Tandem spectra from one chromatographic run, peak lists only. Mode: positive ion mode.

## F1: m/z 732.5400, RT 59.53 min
184.0268=50.9; 339.3030=2.2; 340.3125=3.8; 364.2739=5.4; 365.2834=6.9; 366.2759=4.5; 368.3558=3.3; 392.3750=9.5; 393.3205=15.9; 394.2989=8.8; 591.6469=100.0; 714.6569=8.6

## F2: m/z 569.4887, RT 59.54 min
159.0254=6.2; 177.1736=7.1; 189.1644=5.7; 191.1925=5.2; 204.2352=5.0; 211.2265=5.9; 215.1504=33.8; 243.2132=9.0; 249.2356=5.9; 267.2171=86.6; 285.2358=82.5; 303.2781=11.8; 397.3235=5.6; 481.5274=6.4; 493.4624=6.8; 495.4517=8.1; 506.5368=18.3; 509.3506=8.8; 510.4087=5.9; 511.5900=9.7; 513.5486=29.4; 523.9097=8.6; 524.5487=17.2; 525.6206=6.0; 537.5554=4.9; 551.5125=100.0; 552.4757=22.6; 553.1907=5.8

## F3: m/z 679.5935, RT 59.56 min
184.0805=8.0; 339.3623=4.9; 341.3610=2.9; 379.2967=4.7; 382.3715=2.9; 383.3362=4.5; 384.2949=3.3; 406.3520=3.4; 433.3570=3.2; 538.6018=9.5; 549.3585=4.9; 566.6971=3.3; 567.3855=15.9; 574.6167=7.6; 577.4655=4.2; 581.6129=4.4; 602.6329=3.0; 605.4639=9.5; 607.4151=5.8; 619.6127=3.6; 621.6097=4.7; 623.3879=85.4; 624.4631=3.2; 634.7484=20.0; 644.7817=4.6; 661.5162=100.0; 662.5573=30.6; 663.4133=3.4

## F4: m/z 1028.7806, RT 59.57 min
353.2550=8.5; 402.2541=19.2; 403.3705=7.9; 422.2271=9.4; 426.2838=12.7; 430.4495=8.0; 437.2482=22.3; 577.5476=13.3; 647.6754=11.7; 653.5903=9.6; 694.9801=8.9; 723.6356=59.9; 747.6162=29.3; 756.6537=20.2; 772.9275=11.1; 786.6831=15.7; 824.9055=26.3; 839.7775=11.4; 914.9065=8.9; 941.1178=8.2; 965.9753=37.2; 969.0815=18.8; 970.5360=8.8; 984.9446=12.0; 995.9631=13.1; 998.5881=11.8; 1010.9259=100.0; 1011.7842=7.9

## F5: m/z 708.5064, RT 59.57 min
184.0721=26.9; 185.0759=6.2; 186.0767=3.2; 439.2009=5.9; 495.2629=77.6; 551.3248=100.0; 607.3873=50.4; 663.4496=9.3

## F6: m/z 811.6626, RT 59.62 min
184.0272=100.0; 627.5769=13.2; 628.5861=12.5; 670.6904=2.4; 751.6039=88.4; 752.5724=74.9; 793.6953=21.7

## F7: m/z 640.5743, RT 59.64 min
263.2261=3.2; 264.1798=4.7; 265.2748=2.9; 283.2698=24.5; 284.2713=22.1; 285.1960=3.7; 311.3192=26.6; 312.3095=26.7; 313.2608=4.9; 337.3546=12.8; 338.2783=27.4; 339.2908=20.3; 340.3883=2.3; 341.3473=24.4; 342.3276=49.0; 343.3300=33.4; 360.4262=2.7; 577.6144=2.8; 603.6573=2.1; 604.7410=3.4; 605.6238=100.0; 621.8595=3.2; 622.8058=8.5; 623.6827=38.6

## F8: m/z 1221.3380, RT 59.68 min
251.0347=15.1; 303.0068=9.3; 336.2703=3.0; 356.1909=3.8; 371.2433=4.9; 430.2248=9.4; 445.1626=8.6; 505.1712=3.4; 741.1267=5.8; 749.7701=9.1; 815.5347=11.5; 939.5295=9.0; 1068.1855=8.7; 1076.0020=9.9; 1145.0262=11.3; 1161.3800=9.2; 1173.6149=11.8; 1186.3362=100.0

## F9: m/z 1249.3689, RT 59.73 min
280.9932=15.8; 282.0652=9.8; 295.1014=8.1; 297.3591=5.5; 299.2167=5.2; 341.1485=33.2; 341.9846=21.0; 352.2564=14.2; 355.0549=100.0; 356.0696=35.1; 356.9303=6.8; 371.1860=53.1; 415.3475=17.2; 429.1986=36.8; 430.1854=43.3; 445.1737=15.7; 446.0942=3.7; 503.2097=22.8; 504.1325=36.0; 520.3265=11.6; 577.3730=4.8; 578.1469=19.0; 627.4699=4.7; 887.8540=11.4; 963.1764=4.9; 1170.4535=4.8; 1185.8918=5.3; 1186.5060=51.6

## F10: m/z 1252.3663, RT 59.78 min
271.0985=38.0; 281.0898=21.1; 282.0822=5.2; 283.0703=10.3; 327.0560=9.7; 342.1600=10.9; 355.1215=59.3; 356.3375=22.7; 357.1337=77.1; 359.2959=10.0; 372.1696=19.7; 429.2419=69.7; 430.4661=42.3; 446.1150=33.6; 447.3083=16.7; 503.1261=4.4; 504.2074=7.6; 505.1665=21.5; 579.1681=27.4; 609.2251=11.8; 689.9512=11.6; 727.2502=17.0; 729.2652=16.5; 730.7340=6.8; 860.7035=39.4; 1106.1060=14.8; 1189.3154=100.0; 1220.8859=13.0

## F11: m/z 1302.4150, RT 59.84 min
490.4501=4.5; 578.7235=4.6; 630.7102=5.4; 636.3915=5.7; 648.1237=11.5; 654.3873=4.6; 656.4031=7.0; 813.5205=10.4; 849.8224=4.7; 913.5238=7.6; 938.6511=10.9; 995.3766=15.1; 996.2036=70.1; 996.9579=100.0; 997.6237=6.1; 1012.1068=5.8; 1046.9352=11.5; 1055.2469=7.0; 1070.8311=11.7; 1184.4130=13.5; 1229.3359=6.2; 1232.3575=7.4; 1245.9078=6.1; 1259.7545=15.2; 1269.2465=12.5; 1273.2433=7.2; 1284.9088=5.0; 1285.9305=10.3

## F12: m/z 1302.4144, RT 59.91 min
492.3613=5.2; 525.4601=4.3; 637.3915=5.5; 684.1102=7.9; 695.4156=4.3; 714.7966=12.9; 717.8776=6.0; 786.6267=4.6; 801.0166=5.3; 833.7107=5.2; 897.7864=5.6; 982.1459=5.3; 994.9309=100.0; 995.9220=54.9; 1010.9457=13.0; 1011.9060=13.0; 1045.7532=5.2; 1058.7792=4.7; 1100.0367=8.5; 1101.1716=5.2; 1156.8322=4.8; 1208.8962=5.0; 1243.0370=4.2; 1244.1832=14.9; 1257.3053=8.3; 1284.0946=23.3; 1284.9917=28.2; 1293.7999=7.5

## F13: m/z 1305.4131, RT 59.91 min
425.4428=5.6; 531.2514=8.7; 595.6235=16.8; 598.6510=6.9; 601.4152=11.3; 673.6372=9.8; 707.2249=6.9; 796.6057=7.6; 810.4852=4.1; 832.9285=15.6; 835.8702=13.4; 897.9376=6.0; 901.2513=14.9; 963.9208=11.1; 982.4823=3.7; 996.9498=17.1; 997.8734=100.0; 998.9108=49.7; 1007.2345=5.6; 1014.9138=24.5; 1035.2527=9.1; 1118.9662=3.7; 1217.2671=8.2; 1231.9139=6.4; 1245.5057=3.7; 1247.2032=2.2; 1275.0773=21.9; 1287.2550=10.7

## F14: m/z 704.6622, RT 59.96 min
124.9992=2.8; 184.0722=100.0; 185.0758=10.2; 294.3135=2.6; 313.2721=23.4; 339.2874=2.1; 340.2892=2.1; 341.3021=3.8; 392.2892=3.5

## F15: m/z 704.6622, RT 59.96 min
183.9610=31.6; 185.0016=4.3; 313.2408=17.3; 340.3186=3.5; 341.3344=3.9; 364.2240=20.8; 365.3332=9.0; 366.3232=6.3; 391.2676=2.8; 392.2862=100.0; 409.4458=2.8; 563.5188=23.8; 599.5644=3.3; 628.7057=2.4; 646.7155=3.5; 686.5961=31.2; 687.6682=9.5

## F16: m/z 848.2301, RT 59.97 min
146.9812=4.0; 164.0073=2.2; 184.0723=59.0; 185.0760=3.2; 223.0624=3.5; 237.0779=100.0; 311.0961=5.4; 355.0678=3.4; 664.5970=14.3; 665.6010=5.2; 706.5768=2.6; 788.5906=3.1

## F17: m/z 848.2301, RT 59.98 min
183.9972=8.4; 206.9797=7.8; 236.9908=100.0; 266.9405=3.7; 311.0471=13.6; 341.0475=4.9; 355.0178=12.3; 371.0522=13.0; 385.0534=6.1; 429.0487=10.6; 445.1016=13.0; 459.1178=6.4; 503.0651=2.4; 533.1608=5.5; 664.6866=2.6; 706.6158=5.4; 707.6478=16.3; 788.6515=45.8; 789.6586=20.3; 804.5820=6.2

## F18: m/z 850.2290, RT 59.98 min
124.9991=2.3; 163.0594=2.0; 184.0723=52.7; 185.0759=3.7; 223.0628=5.7; 237.0780=100.0; 238.0783=23.3; 239.0745=23.0; 311.0949=3.2; 355.0682=2.6

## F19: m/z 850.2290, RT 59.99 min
184.0294=13.1; 207.0371=8.5; 237.0480=100.0; 238.0457=34.9; 239.0429=31.1; 311.1136=9.9; 312.0896=6.7; 313.0844=7.0; 341.0843=4.1; 355.0839=11.0; 356.1721=5.1; 357.1628=7.0; 371.0967=9.0; 372.1349=5.6; 373.1988=8.4; 385.1954=4.3; 429.1509=5.4; 431.0987=7.9; 445.2995=7.5; 446.1548=5.9; 447.1780=7.7; 461.2243=5.2; 665.6785=4.2; 666.7363=4.7; 708.6844=32.4; 709.6620=37.0; 790.6431=24.0; 791.6515=13.2

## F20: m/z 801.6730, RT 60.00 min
184.0357=100.0; 185.0005=18.4; 185.9982=5.6; 659.5936=4.8; 660.6591=39.3; 677.7035=5.6; 741.6321=6.4; 742.5938=12.1; 757.5791=8.6; 758.6951=7.9; 782.7982=8.5; 783.7584=19.4

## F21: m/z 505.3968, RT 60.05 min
221.0736=6.3; 253.2078=4.1; 281.1184=46.0; 282.1077=20.8; 283.0061=45.1; 305.3089=4.0; 343.0819=5.3; 365.2268=4.7; 392.2803=4.3; 409.0486=4.7; 416.1725=4.2; 417.1848=22.8; 418.0476=4.4; 429.2427=4.6; 442.2713=4.5; 443.3695=4.4; 445.4138=16.7; 446.1847=9.4; 447.3860=17.2; 449.5219=5.6; 459.4412=8.2; 460.3704=24.4; 461.6860=4.3; 463.5215=6.2; 469.5513=10.2; 487.3905=100.0; 488.4391=23.8; 496.8940=8.4

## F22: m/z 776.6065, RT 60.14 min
184.0208=28.6; 385.3016=7.7; 392.3152=21.3; 634.7056=2.6; 635.6770=18.5; 651.8644=2.4; 652.6857=100.0; 653.7091=2.2; 733.5930=2.7; 758.6691=4.9

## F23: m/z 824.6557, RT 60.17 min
184.0415=49.0; 641.7415=2.8; 682.8352=4.0; 683.6617=100.0; 684.3419=4.0; 763.7092=2.5; 764.6694=35.5; 765.6276=24.7; 780.6377=3.9; 824.6580=8.6

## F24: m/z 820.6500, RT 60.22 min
146.9811=13.0; 184.0722=17.6; 598.5886=2.4; 638.5813=100.0; 762.5729=29.5; 820.6589=3.5

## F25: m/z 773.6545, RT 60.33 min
184.0518=100.0; 185.0551=3.7; 632.6932=14.9; 714.6249=2.6; 755.7408=13.0

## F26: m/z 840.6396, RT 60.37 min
184.0504=65.2; 185.0323=2.7; 654.7147=3.0; 655.6731=100.0; 656.6048=2.7; 779.7214=3.1; 780.7267=14.0; 781.7062=3.6; 782.7408=2.1; 810.9286=2.2

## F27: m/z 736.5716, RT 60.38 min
124.9989=2.5; 184.0721=100.0; 185.0759=24.8; 186.0765=11.5; 264.2674=3.1; 612.5614=3.2

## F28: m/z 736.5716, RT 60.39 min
184.0106=100.0; 184.9964=28.4; 185.9696=10.1; 264.2650=2.6; 612.6378=21.2

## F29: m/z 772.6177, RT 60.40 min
184.0259=100.0; 532.4935=2.1; 630.6667=3.4; 631.6632=69.7; 712.5302=3.4; 713.5376=5.8; 729.6270=2.7; 754.7290=10.1

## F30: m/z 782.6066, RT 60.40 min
95.0852=4.5; 109.1008=2.7; 121.1006=2.5; 124.9992=3.7; 146.9810=11.6; 184.0722=100.0; 264.2672=12.5; 265.2705=10.7; 266.2725=2.3; 294.3140=2.3; 337.2719=4.5; 390.3066=2.3; 391.3182=12.9; 392.2903=3.1; 393.3337=3.9; 419.3492=3.9; 577.5137=4.4; 599.4943=5.0

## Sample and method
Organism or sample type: Mus musculus
Instrument: LTQ Orbitrap Velos Pro
Sample: time: 7 days; material: lung; method: lipidomics LC-MS/MS positive mode, LTQ Orbitrap Velos Pro
Dataset: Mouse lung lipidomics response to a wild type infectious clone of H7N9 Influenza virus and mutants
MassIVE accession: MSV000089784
